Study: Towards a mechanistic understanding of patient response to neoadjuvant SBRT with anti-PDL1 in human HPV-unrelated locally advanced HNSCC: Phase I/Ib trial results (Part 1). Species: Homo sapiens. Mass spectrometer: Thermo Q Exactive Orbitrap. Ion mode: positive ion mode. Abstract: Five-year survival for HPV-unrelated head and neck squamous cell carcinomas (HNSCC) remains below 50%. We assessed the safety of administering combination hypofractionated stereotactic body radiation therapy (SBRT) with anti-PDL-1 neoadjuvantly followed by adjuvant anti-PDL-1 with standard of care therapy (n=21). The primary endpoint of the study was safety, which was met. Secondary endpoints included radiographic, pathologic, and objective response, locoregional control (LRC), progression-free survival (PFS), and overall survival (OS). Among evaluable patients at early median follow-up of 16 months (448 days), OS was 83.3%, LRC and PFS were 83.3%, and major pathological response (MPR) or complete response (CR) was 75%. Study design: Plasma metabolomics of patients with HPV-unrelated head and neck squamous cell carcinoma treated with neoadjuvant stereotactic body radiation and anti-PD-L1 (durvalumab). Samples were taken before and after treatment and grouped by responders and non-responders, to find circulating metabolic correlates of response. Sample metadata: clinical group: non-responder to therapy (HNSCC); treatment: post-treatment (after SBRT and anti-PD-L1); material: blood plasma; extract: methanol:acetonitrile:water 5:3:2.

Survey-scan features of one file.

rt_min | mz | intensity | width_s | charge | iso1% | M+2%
1.36 | 172.169 | 2.6e4 | 11 | - | - | -
1.36 | 208.097 | 2.5e4 | 4 | - | - | -
1.36 | 241.179 | 2.5e4 | 5 | - | - | -
1.37 | 146.060 | 2.8e4 | 7 | - | - | -
1.37 | 99.045 | 2.7e5 | 67 | - | - | -
1.37 | 100.510 | 3.2e4 | 7 | - | - | -
1.38 | 88.024 | 1.3e5 | 47 | - | - | -
1.38 | 301.141 | 3.4e4 | 7 | - | - | -
1.38 | 130.159 | 3.1e4 | 20 | - | - | -
1.39 | 121.101 | 3.4e4 | 18 | - | - | -
1.39 | 198.112 | 2.6e4 | 4 | - | - | -
1.40 | 149.940 | 2.8e4 | 5 | - | - | -
1.40 | 171.993 | 2.6e5 | 44 | - | - | -
1.40 | 176.972 | 2.6e5 | 48 | - | - | -
1.40 | 200.972 | 2.5e5 | 53 | - | - | -
1.40 | 186.956 | 2.4e5 | 48 | - | - | -
1.40 | 129.055 | 2.0e5 | 2 | - | - | -
1.40 | 120.024 | 1.9e5 | 47 | - | - | -
1.40 | 148.977 | 1.6e5 | 42 | - | - | -
1.40 | 141.959 | 1.6e5 | 52 | - | - | -
1.40 | 79.019 | 1.6e5 | 49 | - | - | -
1.40 | 159.969 | 1.4e5 | 51 | - | - | -
1.40 | 135.003 | 1.1e5 | 39 | - | - | -
1.40 | 360.150 | 1.1e5 | 51 | - | - | -
1.40 | 130.966 | 1.1e5 | 42 | - | - | -
1.40 | 139.988 | 9.4e4 | 49 | - | - | -
1.40 | 126.972 | 7.3e4 | 55 | - | - | -
1.40 | 230.982 | 7.1e4 | 21 | - | - | -
1.40 | 84.960 | 6.1e4 | 46 | - | - | -
1.40 | 150.014 | 5.4e4 | 46 | - | - | -
1.40 | 167.977 | 4.3e4 | 29 | - | - | -
1.40 | 120.981 | 4.2e4 | 21 | - | - | -
1.40 | 73.533 | 3.5e4 | 5 | - | - | -
1.40 | 171.065 | 3.5e4 | 44 | - | - | -
1.40 | 80.025 | 3.2e4 | 28 | - | - | -
1.40 | 220.954 | 2.9e4 | 5 | - | - | -
1.40 | 154.123 | 2.8e4 | 3 | - | - | -
1.40 | 103.087 | 2.8e4 | 5 | - | - | -
1.40 | 152.082 | 2.8e4 | 11 | - | - | -
1.40 | 116.972 | 2.8e4 | 7 | - | - | -
1.40 | 182.118 | 2.5e4 | 5 | - | - | -
1.40 | 111.064 | 2.5e4 | 4 | - | - | -
1.41 | 147.056 | 2.6e5 | 67 | - | - | -
1.41 | 103.039 | 1.7e5 | 57 | - | - | -
1.41 | 117.055 | 1.5e5 | 59 | - | - | -
1.41 | 122.019 | 5.8e4 | 44 | - | - | -
1.41 | 162.998 | 4.8e4 | 32 | - | - | -
1.41 | 85.040 | 3.7e4 | 45 | - | - | -
1.41 | 172.018 | 3.4e4 | 25 | - | - | -
1.41 | 221.117 | 3.2e4 | 38 | - | - | -
1.42 | 131.974 | 1.1e5 | 52 | - | - | -
1.42 | 125.060 | 6.2e4 | 65 | - | - | -
1.42 | 71.050 | 3.8e4 | 58 | - | - | -
1.42 | 411.093 | 3.5e4 | 5 | - | - | -
1.42 | 101.035 | 3.2e4 | 45 | - | - | -
1.42 | 162.967 | 2.8e4 | 7 | - | - | -
1.42 | 197.117 | 3.1e4 | 27 | - | - | -
1.42 | 374.097 | 2.8e4 | 4 | - | - | -
1.42 | 263.149 | 2.7e4 | 2 | - | - | -
1.43 | 108.045 | 9.1e4 | 66 | - | - | -
1.43 | 91.028 | 3.7e4 | 14 | - | - | -
1.43 | 146.060 | 3.1e4 | 8 | - | - | -
1.43 | 109.065 | 2.6e4 | 12 | - | - | -
1.44 | 129.055 | 2.2e5 | 2 | - | - | -
1.44 | 213.185 | 7.3e4 | 64 | - | - | -
1.44 | 95.086 | 7.0e4 | 65 | - | - | -
1.44 | 202.029 | 4.3e4 | 45 | - | - | -
1.44 | 100.025 | 4.2e4 | 45 | - | - | -
1.44 | 211.169 | 4.1e4 | 45 | - | - | -
1.44 | 389.973 | 3.5e4 | 7 | - | - | -
1.44 | 73.066 | 3.2e4 | 30 | - | - | -
1.44 | 148.097 | 2.9e4 | 5 | - | - | -
1.44 | 215.164 | 2.7e4 | 7 | - | - | -
1.44 | 297.242 | 2.6e4 | 11 | - | - | -
1.44 | 100.510 | 2.8e4 | 2 | - | - | -
1.46 | 135.080 | 6.8e4 | 65 | - | - | -
1.46 | 168.055 | 2.6e4 | 7 | - | - | -
1.47 | 190.107 | 3.4e4 | 10 | - | - | -
1.47 | 112.062 | 2.7e4 | 2 | - | - | -
1.48 | 129.055 | 2.2e5 | 20 | - | - | -
1.48 | 94.546 | 3.0e4 | 7 | - | - | -
1.48 | 157.050 | 2.8e4 | 12 | - | - | -
1.48 | 133.050 | 4.0e4 | 57 | - | - | -
1.48 | 113.024 | 3.8e4 | 57 | - | - | -
1.48 | 126.046 | 2.8e4 | 3 | - | - | -
1.48 | 208.097 | 2.6e4 | 5 | - | - | -
1.49 | 762.178 | 2.1e4 | 5 | - | - | -
1.50 | 154.123 | 2.6e4 | 5 | - | - | -
1.50 | 113.096 | 2.5e4 | 3 | - | - | -
1.51 | 263.087 | 8.7e4 | 12 | - | - | -
1.51 | 225.185 | 4.0e4 | 46 | - | - | -
1.51 | 357.066 | 3.5e4 | 18 | - | - | -
1.51 | 539.145 | 3.1e4 | 6 | - | - | -
1.51 | 121.101 | 3.0e4 | 7 | - | - | -
1.51 | 374.097 | 2.9e4 | 3 | - | - | -
1.51 | 163.112 | 2.6e4 | 3 | - | - | -
1.52 | 193.122 | 2.9e4 | 3 | - | - | -
1.53 | 359.028 | 2.7e4 | 4 | - | - | -
1.53 | 264.090 | 2.6e4 | 3 | - | - | -
1.53 | 215.164 | 2.0e4 | 2 | - | - | -
1.55 | 100.012 | 3.0e4 | 7 | - | - | -
1.55 | 139.982 | 2.5e5 | 32 | - | - | -
1.55 | 221.051 | 9.4e4 | 15 | - | - | -
1.55 | 220.118 | 5.0e4 | 18 | - | - | -
1.55 | 95.044 | 3.9e4 | 7 | - | - | -
1.55 | 120.981 | 3.3e4 | 3 | - | - | -
1.55 | 204.123 | 3.1e4 | 2 | - | - | -
1.55 | 241.179 | 2.7e4 | 9 | - | - | -
1.55 | 88.113 | 2.6e4 | 3 | - | - | -
1.56 | 168.016 | 3.4e4 | 4 | - | - | -
1.56 | 172.169 | 2.5e4 | 5 | - | - | -
1.57 | 69.071 | 3.4e4 | 30 | - | - | -
1.57 | 195.102 | 3.1e4 | 20 | - | - | -
1.58 | 125.023 | 3.0e4 | 5 | - | - | -
1.58 | 269.247 | 2.8e4 | 9 | - | - | -
1.58 | 297.019 | 2.7e4 | 2 | - | - | -
1.58 | 118.032 | 2.5e4 | 6 | - | - | -
1.58 | 315.092 | 1.1e5 | 57 | - | - | -
1.58 | 389.973 | 3.9e4 | 12 | - | - | -
1.58 | 325.977 | 3.8e4 | 7 | - | - | -
1.58 | 75.045 | 3.1e4 | 15 | - | - | -
1.58 | 182.118 | 2.8e4 | 5 | - | - | -
1.58 | 263.149 | 2.8e4 | 5 | - | - | -
1.59 | 113.096 | 3.2e4 | 4 | - | - | -
1.59 | 110.072 | 3.1e4 | 3 | - | - | -
1.61 | 94.066 | 3.1e4 | 9 | - | - | -
1.61 | 125.043 | 3.0e4 | 12 | - | - | -
1.61 | 241.180 | 2.6e4 | 3 | - | - | -
1.62 | 120.066 | 3.0e4 | 8 | - | - | -
1.62 | 150.055 | 2.5e4 | 2 | - | - | -
1.62 | 167.081 | 4.0e4 | 21 | - | - | -
1.63 | 204.967 | 6.0e4 | 45 | - | - | -
1.63 | 96.961 | 3.1e4 | 3 | - | - | -
1.63 | 190.107 | 3.0e4 | 4 | - | - | -
1.65 | 156.042 | 9.6e4 | 10 | - | - | -
1.65 | 121.040 | 6.6e4 | 7 | - | - | -
1.65 | 173.117 | 6.5e4 | 64 | - | - | -
1.65 | 204.123 | 4.4e4 | 5 | - | - | -
1.65 | 88.113 | 3.6e4 | 3 | - | - | -
1.65 | 205.107 | 3.5e4 | 8 | - | - | -
1.65 | 135.117 | 3.1e4 | 3 | - | - | -
1.65 | 536.165 | 4.4e4 | 55 | - | - | -
1.65 | 309.986 | 3.8e4 | 8 | - | - | -
1.65 | 159.065 | 3.5e4 | 5 | - | - | -
1.65 | 73.066 | 2.9e4 | 5 | - | - | -
1.65 | 109.076 | 2.8e4 | 4 | - | - | -
1.66 | 69.071 | 2.8e4 | 4 | - | - | -
1.67 | 194.117 | 2.6e5 | 3 | - | - | -
1.68 | 299.079 | 8.2e4 | 66 | - | - | -
1.68 | 210.112 | 5.7e4 | 8 | - | - | -
1.68 | 181.122 | 4.8e4 | 62 | - | - | -
1.68 | 306.014 | 4.3e4 | 8 | - | - | -
1.69 | 137.987 | 2.2e5 | 24 | - | - | -
1.69 | 363.035 | 1.8e5 | 5 | - | - | -
1.69 | 508.188 | 1.6e5 | 7 | 1 | 45 | 25
1.69 | 332.119 | 1.3e5 | 55 | - | - | -
1.69 | 244.014 | 1.2e5 | 10 | - | - | -
1.69 | 146.117 | 1.2e5 | 7 | - | - | -
1.69 | 323.980 | 1.1e5 | 14 | - | - | -
1.69 | 656.225 | 1.1e5 | 5 | - | - | -
1.69 | 276.004 | 1.1e5 | 14 | - | - | -
1.69 | 283.263 | 1.1e5 | 66 | - | - | -
1.69 | 324.217 | 1.0e5 | 5 | - | - | -
1.69 | 178.084 | 1.0e5 | 13 | - | - | -
1.69 | 227.983 | 9.7e4 | 25 | - | - | -
1.69 | 167.998 | 9.4e4 | 9 | - | - | -
1.69 | 186.076 | 9.2e4 | 66 | - | - | -
1.69 | 140.071 | 9.1e4 | 52 | - | - | -
1.69 | 225.043 | 9.0e4 | 37 | - | - | -
1.69 | 129.102 | 8.8e4 | 2 | - | - | -
1.69 | 130.077 | 8.8e4 | 34 | - | - | -
1.69 | 465.127 | 8.7e4 | 65 | - | - | -
1.69 | 393.001 | 8.1e4 | 4 | - | - | -
1.69 | 271.226 | 7.9e4 | 62 | - | - | -
1.69 | 331.044 | 7.8e4 | 6 | - | - | -
1.69 | 191.103 | 7.5e4 | 6 | - | - | -
1.69 | 168.123 | 6.1e4 | 27 | - | - | -
1.69 | 109.522 | 5.1e4 | 5 | - | - | -
1.69 | 268.978 | 5.0e4 | 7 | - | - | -
1.69 | 388.046 | 4.6e4 | 4 | - | - | -
1.69 | 708.037 | 4.5e4 | 7 | - | - | -
1.69 | 544.071 | 4.3e4 | 12 | - | - | -
1.69 | 305.178 | 4.1e4 | 3 | - | - | -
1.69 | 299.258 | 4.1e4 | 59 | - | - | -
1.69 | 379.990 | 4.0e4 | 5 | - | - | -
1.69 | 133.097 | 4.0e4 | 9 | - | - | -
1.69 | 209.153 | 3.9e4 | 5 | - | - | -
1.69 | 222.112 | 3.6e4 | 2 | - | - | -
1.69 | 145.061 | 3.6e4 | 3 | - | - | -
1.69 | 94.066 | 3.5e4 | 5 | - | - | -
1.69 | 166.050 | 3.4e4 | 46 | - | - | -
1.69 | 337.014 | 2.7e5 | 6 | - | - | -
1.69 | 88.040 | 2.4e5 | 20 | - | - | -
1.69 | 224.063 | 2.1e5 | 68 | - | - | -
1.69 | 355.069 | 1.9e5 | 79 | - | - | -
1.69 | 111.056 | 1.7e5 | 68 | - | - | -
1.69 | 176.055 | 1.5e5 | 12 | - | - | -
1.69 | 225.060 | 1.5e5 | 67 | - | - | -
1.69 | 369.024 | 1.3e5 | 6 | - | - | -
1.69 | 299.061 | 1.2e5 | 66 | - | - | -
1.69 | 233.077 | 1.2e5 | 7 | - | - | -
1.69 | 331.053 | 1.2e5 | 6 | - | - | -
1.69 | 464.083 | 1.0e5 | 5 | - | - | -
1.69 | 370.023 | 1.0e5 | 8 | - | - | -
1.69 | 583.207 | 1.0e5 | 7 | - | - | -
1.69 | 127.050 | 9.8e4 | 9 | - | - | -
1.69 | 236.149 | 9.5e4 | 14 | - | - | -
1.69 | 355.025 | 9.1e4 | 7 | - | - | -
1.69 | 227.200 | 9.1e4 | 64 | - | - | -
1.69 | 131.053 | 8.6e4 | 12 | - | - | -
1.69 | 155.070 | 7.8e4 | 65 | - | - | -
1.69 | 227.064 | 7.4e4 | 14 | - | - | -
1.69 | 196.154 | 6.2e4 | 5 | - | - | -
1.69 | 180.065 | 5.8e4 | 63 | - | - | -
1.69 | 188.092 | 4.4e4 | 24 | - | - | -
1.69 | 178.991 | 4.2e4 | 53 | - | - | -
1.69 | 261.039 | 3.8e4 | 12 | - | - | -
1.69 | 211.133 | 3.1e4 | 8 | - | - | -
1.70 | 702.213 | 1.3e5 | 8 | - | - | -
1.70 | 72.045 | 9.6e4 | 24 | - | - | -
1.70 | 100.113 | 6.5e4 | 8 | - | - | -
1.70 | 85.040 | 4.7e4 | 6 | - | - | -
1.70 | 612.161 | 4.1e4 | 14 | - | - | -
1.70 | 169.097 | 3.5e4 | 1 | - | - | -
1.71 | 150.091 | 3.9e4 | 60 | - | - | -
1.71 | 192.138 | 6.1e4 | 2 | - | - | -
1.72 | 126.091 | 1.2e5 | 4 | - | - | -
1.72 | 95.061 | 4.6e4 | 5 | - | - | -
1.72 | 219.043 | 1.7e5 | 2 | - | - | -
1.72 | 171.101 | 6.7e4 | 65 | - | - | -
1.72 | 216.123 | 5.6e4 | 6 | - | - | -
1.72 | 207.033 | 4.5e4 | 61 | - | - | -
1.73 | 304.175 | 2.3e5 | 9 | - | - | -
1.73 | 130.065 | 2.2e5 | 2 | - | - | -
1.73 | 206.094 | 2.1e5 | 1 | - | - | -
1.73 | 179.091 | 1.8e5 | 14 | - | - | -
1.73 | 189.087 | 1.8e5 | 7 | - | - | -
1.73 | 123.041 | 1.8e5 | 15 | - | - | -
1.73 | 143.073 | 1.6e5 | 1 | - | - | -
1.73 | 125.071 | 1.6e5 | 69 | - | - | -
1.73 | 256.175 | 1.5e5 | 1 | - | - | -
1.73 | 170.060 | 1.4e5 | 2 | - | - | -
1.73 | 685.886 | 1.4e5 | 2 | - | - | -
1.73 | 117.058 | 1.2e5 | 1 | - | - | -
1.73 | 156.065 | 9.5e4 | 28 | - | - | -
1.73 | 703.213 | 9.4e4 | 27 | 1 | 57 | -
1.73 | 240.180 | 8.9e4 | 5 | - | - | -
1.73 | 199.180 | 7.6e4 | 8 | - | - | -
1.73 | 169.122 | 6.8e4 | 65 | - | - | -
1.73 | 194.081 | 6.7e4 | 8 | - | - | -
1.73 | 156.102 | 6.6e4 | 66 | - | - | -
1.73 | 73.533 | 5.8e4 | 1 | - | - | -
1.73 | 203.091 | 5.7e4 | 2 | - | - | -
1.73 | 186.981 | 5.2e4 | 2 | - | - | -
1.73 | 196.097 | 5.2e4 | 35 | - | - | -
1.73 | 436.040 | 2.9e5 | 2 | - | - | -
1.73 | 236.096 | 2.4e5 | 11 | - | - | -
1.73 | 179.118 | 2.2e5 | 1 | - | - | -
1.73 | 582.207 | 2.1e5 | 8 | - | - | -
1.73 | 195.113 | 1.8e5 | 2 | - | - | -
1.73 | 196.060 | 1.6e5 | 2 | - | - | -
1.73 | 81.521 | 1.6e5 | 7 | - | - | -
1.73 | 257.074 | 1.3e5 | 11 | - | - | -
1.73 | 160.080 | 1.3e5 | 8 | - | - | -
1.73 | 217.082 | 1.3e5 | 9 | - | - | -
1.73 | 112.018 | 1.1e5 | 4 | - | - | -
1.73 | 153.091 | 9.6e4 | 66 | - | - | -
1.73 | 287.149 | 9.4e4 | 6 | - | - | -
1.73 | 143.081 | 9.3e4 | 8 | - | - | -
1.73 | 150.128 | 8.8e4 | 4 | - | - | -
1.73 | 168.065 | 8.7e4 | 28 | - | - | -
1.73 | 264.180 | 8.4e4 | 7 | - | - | -
1.73 | 229.118 | 8.0e4 | 2 | - | - | -
1.73 | 314.180 | 7.3e4 | 1 | - | - | -
1.73 | 127.087 | 7.0e4 | 64 | - | - | -
1.73 | 139.112 | 7.0e4 | 65 | - | - | -
1.73 | 584.205 | 6.5e4 | 13 | - | - | -
1.73 | 83.050 | 6.3e4 | 63 | - | - | -
1.73 | 85.065 | 5.8e4 | 64 | - | - | -
1.73 | 117.066 | 5.7e4 | 65 | - | - | -
1.73 | 174.112 | 5.6e4 | 8 | - | - | -
1.73 | 95.044 | 5.4e4 | 5 | - | - | -
1.73 | 116.053 | 5.1e4 | 48 | - | - | -
1.73 | 97.040 | 4.9e4 | 57 | - | - | -
1.73 | 224.128 | 4.6e4 | 12 | - | - | -
1.73 | 142.123 | 4.5e4 | 2 | - | - | -
1.73 | 202.107 | 4.2e4 | 26 | - | - | -
1.73 | 171.065 | 4.0e4 | 2 | - | - | -
1.74 | 158.118 | 2.2e5 | 2 | - | - | -
1.74 | 178.134 | 2.0e5 | 1 | - | - | -
1.74 | 295.129 | 1.9e5 | 2 | - | - | -
1.74 | 121.029 | 1.6e5 | 4 | - | - | -
1.74 | 122.097 | 1.4e5 | 2 | - | - | -
1.74 | 353.219 | 1.3e5 | 1 | - | - | -
1.74 | 657.226 | 5.9e4 | 8 | - | - | -
1.74 | 196.126 | 6.2e4 | 7 | - | - | -
1.74 | 141.066 | 5.8e4 | 15 | - | - | -
1.74 | 185.117 | 5.3e4 | 65 | - | - | -
1.74 | 185.081 | 4.8e4 | 4 | - | - | -
1.75 | 638.099 | 2.7e5 | 6 | 1 | 23 | -
1.75 | 390.139 | 2.4e5 | 2 | - | - | -
1.75 | 268.104 | 2.2e5 | 41 | - | - | -
1.75 | 244.180 | 1.9e5 | 2 | 2 | 44 | -
1.75 | 383.982 | 1.9e5 | 15 | - | - | -
1.75 | 354.040 | 1.5e5 | 8 | - | - | -
1.75 | 373.097 | 1.4e5 | 69 | - | - | -
1.75 | 128.107 | 1.2e5 | 9 | - | - | -
1.75 | 631.192 | 9.1e4 | 3 | - | - | -
1.75 | 169.086 | 8.6e4 | 66 | - | - | -
1.75 | 332.206 | 8.4e4 | 3 | - | - | -
1.75 | 537.149 | 8.0e4 | 49 | - | - | -
1.75 | 557.173 | 7.1e4 | 53 | - | - | -
1.75 | 285.040 | 6.9e4 | 6 | - | - | -
1.75 | 186.539 | 6.8e4 | 5 | - | - | -
1.75 | 684.202 | 6.5e4 | 5 | - | - | -
1.75 | 135.003 | 5.8e4 | 2 | - | - | -
1.75 | 137.060 | 5.6e4 | 65 | - | - | -
1.75 | 144.138 | 5.3e4 | 4 | - | - | -
1.75 | 269.211 | 5.2e4 | 64 | - | - | -
1.75 | 351.013 | 4.9e4 | 5 | - | - | -
1.75 | 123.117 | 4.9e4 | 63 | - | - | -
1.76 | 219.123 | 2.2e5 | 14 | - | - | -
1.76 | 147.076 | 2.0e5 | 11 | - | - | -
1.76 | 263.139 | 2.0e5 | 1 | - | - | -
1.76 | 159.083 | 1.5e5 | 7 | - | - | -
1.76 | 80.050 | 1.5e5 | 14 | - | - | -
1.76 | 124.087 | 1.4e5 | 9 | - | - | -
1.76 | 195.993 | 1.3e5 | 54 | - | - | -
1.76 | 208.039 | 1.2e5 | 3 | - | - | -
1.76 | 103.051 | 1.2e5 | 69 | - | - | -
1.76 | 167.107 | 9.5e4 | 3 | - | - | -
1.76 | 337.061 | 9.2e4 | 7 | - | - | -
1.76 | 98.072 | 9.1e4 | 3 | - | - | -
1.76 | 135.102 | 9.0e4 | 4 | - | - | -
1.76 | 127.075 | 8.9e4 | 11 | - | - | -
1.76 | 85.085 | 8.9e4 | 4 | - | - | -
1.76 | 139.087 | 8.3e4 | 5 | - | - | -
1.76 | 143.107 | 8.0e4 | 5 | - | - | -
1.76 | 209.053 | 7.7e4 | 6 | - | - | -
1.76 | 175.071 | 7.4e4 | 8 | - | - | -
1.76 | 99.081 | 7.3e4 | 6 | - | - | -
1.76 | 192.105 | 7.2e4 | 1 | - | - | -
1.76 | 109.522 | 7.1e4 | 3 | - | - | -
1.76 | 157.122 | 6.5e4 | 65 | - | - | -
1.76 | 123.081 | 5.7e4 | 37 | - | - | -
1.76 | 94.546 | 4.7e4 | 6 | - | - | -
1.76 | 164.071 | 4.5e4 | 65 | - | - | -
1.76 | 130.159 | 2.8e5 | 2 | - | - | -
1.76 | 132.066 | 2.7e5 | 7 | - | - | -
1.76 | 165.031 | 2.2e5 | 68 | - | - | -
1.76 | 476.306 | 2.2e5 | 1 | - | - | -
1.76 | 378.041 | 1.9e5 | 4 | - | - | -
1.76 | 160.133 | 1.6e5 | 1 | - | - | -
1.76 | 203.066 | 1.5e5 | 8 | - | - | -
1.76 | 197.128 | 1.3e5 | 2 | - | - | -
1.76 | 245.186 | 1.1e5 | 1 | - | - | -
1.76 | 164.067 | 1.0e5 | 3 | - | - | -
1.76 | 111.520 | 9.5e4 | 14 | - | - | -
1.76 | 102.536 | 8.5e4 | 7 | - | - | -
1.76 | 156.991 | 8.3e4 | 6 | - | - | -
1.76 | 89.507 | 7.5e4 | 6 | - | - | -
1.76 | 183.102 | 7.3e4 | 6 | - | - | -
1.76 | 155.154 | 6.8e4 | 2 | - | - | -
1.76 | 356.069 | 6.8e4 | 6 | - | - | -
1.76 | 83.041 | 6.3e4 | 3 | - | - | -
1.76 | 264.090 | 6.1e4 | 6 | - | - | -
1.76 | 197.154 | 5.6e4 | 28 | - | - | -
1.77 | 97.992 | 8.2e4 | 7 | - | - | -
1.77 | 190.050 | 6.1e4 | 2 | - | - | -
1.78 | 829.567 | 2.4e5 | 2 | - | - | -
1.78 | 236.178 | 2.1e5 | 1 | - | - | -
1.78 | 340.259 | 2.1e5 | 2 | - | - | -
1.78 | 259.009 | 1.7e5 | 1 | - | - | -
1.78 | 737.396 | 1.5e5 | 2 | - | - | -
1.78 | 241.203 | 2.7e5 | 1 | - | - | -
1.78 | 664.058 | 2.4e5 | 1 | - | - | -
1.78 | 663.958 | 2.2e5 | 2 | - | - | -
1.78 | 737.955 | 1.9e5 | 2 | - | - | -
1.78 | 757.352 | 1.0e5 | 2 | - | - | -
1.79 | 260.185 | 2.2e5 | 2 | - | - | -
1.79 | 829.443 | 1.9e5 | 1 | - | - | -
1.79 | 274.092 | 2.3e5 | 4 | - | - | -
1.79 | 171.138 | 1.6e5 | 3 | - | - | -
1.79 | 797.105 | 1.5e5 | 2 | - | - | -
1.79 | 118.032 | 9.0e4 | 8 | - | - | -
1.80 | 292.102 | 1.4e5 | 4 | - | - | -
1.81 | 803.134 | 1.9e5 | 3 | - | - | -
1.81 | 803.393 | 1.3e5 | 2 | - | - | -
1.81 | 204.087 | 1.2e5 | 15 | - | - | -
1.81 | 657.234 | 1.2e5 | 3 | - | - | -
1.83 | 239.091 | 1.4e5 | 2 | - | - | -
1.83 | 185.165 | 1.2e5 | 3 | - | - | -
1.83 | 152.071 | 1.1e5 | 5 | - | - | -
1.83 | 83.081 | 1.0e5 | 4 | - | - | -
1.83 | 172.133 | 2.3e5 | 3 | - | - | -
1.83 | 299.149 | 2.0e5 | 3 | - | - | -
1.83 | 211.144 | 1.8e5 | 2 | - | - | -
1.83 | 109.102 | 1.5e5 | 8 | - | - | -
1.83 | 81.521 | 1.5e5 | 4 | - | - | -
1.83 | 227.154 | 1.4e5 | 3 | - | - | -
